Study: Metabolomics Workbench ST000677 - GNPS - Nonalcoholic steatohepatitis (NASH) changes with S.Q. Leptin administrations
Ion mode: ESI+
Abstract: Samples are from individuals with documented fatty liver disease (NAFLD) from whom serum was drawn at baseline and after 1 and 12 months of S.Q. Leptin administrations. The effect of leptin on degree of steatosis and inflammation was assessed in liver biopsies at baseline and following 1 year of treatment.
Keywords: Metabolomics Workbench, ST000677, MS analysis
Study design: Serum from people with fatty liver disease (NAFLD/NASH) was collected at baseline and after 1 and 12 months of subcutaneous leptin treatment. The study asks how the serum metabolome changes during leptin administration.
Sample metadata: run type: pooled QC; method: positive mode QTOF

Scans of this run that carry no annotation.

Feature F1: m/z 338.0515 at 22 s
S, above 50% of base peak: 112.8955 / 278.9476 / 280.1005 / 320.2151
M, 15-50%: 59.0639 / 104.9943 / 105.9963 / 114.8883 / 172.9875 / 177.0392 / 179.0338 / 187.9972 / 207.0605 / 207.0686 / 221.0088 / 238.0960 / 239.8754 / 254.8530 / 256.0939 / 264.7589 / 321.1926
W, below 15%: 60.0652 / 73.0641 / 179.0483 / 255.9713 / 255.9887 / 266.1029 / 303.1248

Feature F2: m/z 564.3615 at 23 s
S, above 50% of base peak: 564.3592
M, 15-50%: 547.3315
W, below 15%: 112.8948 / 133.0868 / 136.9407 / 138.9396 / 177.1161 / 202.9674 / 218.9434 / 220.9440 / 268.8336 / 284.9725 / 300.9489 / 301.9526 / 302.9478 / 318.9171 / 383.9518 / 400.0153 / 400.0581 / 432.9903 / 464.9624 / 465.9500 / 466.7765 / 466.9488 / 481.9312 / 482.9107 / 483.0189 / 503.9937

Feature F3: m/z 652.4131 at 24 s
S, above 50% of base peak: 292.8741 / 554.8544
M, 15-50%: 112.8951 / 136.9394 / 218.9406 / 316.9199 / 456.8852 / 472.8562 / 652.4080
W, below 15%: 234.9184 / 276.8995 / 294.8752 / 300.9526 / 308.0130 / 308.8518 / 310.8426 / 332.8878 / 358.7406 / 374.8745 / 390.8518 / 464.9518 / 480.9119 / 496.8977 / 554.6846 / 554.7744 / 562.9158 / 570.8300 / 608.2000

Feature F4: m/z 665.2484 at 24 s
S, above 50% of base peak: 136.9388 / 665.2465
M, 15-50%: 138.9363 / 218.9404 / 234.9137 / 236.9171 / 292.8758 / 294.8696 / 300.9490 / 302.9451 / 308.8519 / 315.1339 / 316.9189 / 318.9133 / 320.9127 / 332.9000 / 468.7677 / 482.9400 / 484.9239 / 484.9794 / 529.2060 / 530.1970 / 566.7465 / 566.9254 / 582.9072 / 605.2333 / 647.2274
W, below 15%: 466.9828

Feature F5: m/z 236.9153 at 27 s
S, above 50% of base peak: 136.9386 / 138.9373
M, 15-50%: 236.9137
W, below 15%: 176.8753 / 192.0872 / 194.0953

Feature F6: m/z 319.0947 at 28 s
S, above 50% of base peak: 319.0963
M, 15-50%: 136.9395 / 138.9378
W, below 15%: 94.9296 / 121.0259 / 122.9227 / 160.9005 / 176.8784 / 176.9316 / 218.9433 / 220.9040 / 220.9409 / 221.0328 / 233.0342 / 234.9143 / 236.9146 / 274.9068

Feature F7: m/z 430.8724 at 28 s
S, above 50% of base peak: 136.9391 / 234.9164 / 332.8923
M, 15-50%: 430.8726
W, below 15%: 267.0715 / 330.9696 / 348.9339

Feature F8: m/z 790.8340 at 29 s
S, above 50% of base peak: 387.1764
M, 15-50%: 388.1812 / 404.2050
W, below 15%: 105.0663 / 121.0671 / 178.8704 / 267.1206 / 405.2044 / 425.1256 / 425.1557 / 512.8541 / 708.8763 / 730.9727

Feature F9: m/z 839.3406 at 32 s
S, above 50% of base peak: 425.1362 / 453.1670
M, 15-50%: 839.3403

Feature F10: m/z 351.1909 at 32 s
S, above 50% of base peak: 351.1921
W, below 15%: 59.0613 / 166.0648 / 186.9868 / 209.0865 / 252.9196 / 269.0605 / 269.0767 / 305.2467 / 316.2056 / 317.0494 / 333.1810 / 333.2472

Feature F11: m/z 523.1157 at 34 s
S, above 50% of base peak: 425.1361
M, 15-50%: 523.1143

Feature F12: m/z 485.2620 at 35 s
S, above 50% of base peak: 485.2642
M, 15-50%: 71.0609
W, below 15%: 119.0813 / 124.9911 / 221.0488 / 245.0578 / 263.0533 / 283.1689 / 284.1729 / 365.0815 / 409.1729 / 425.0826 / 425.1312 / 425.3111 / 427.1258 / 432.3212 / 443.9891 / 449.3240 / 450.3328 / 468.3592
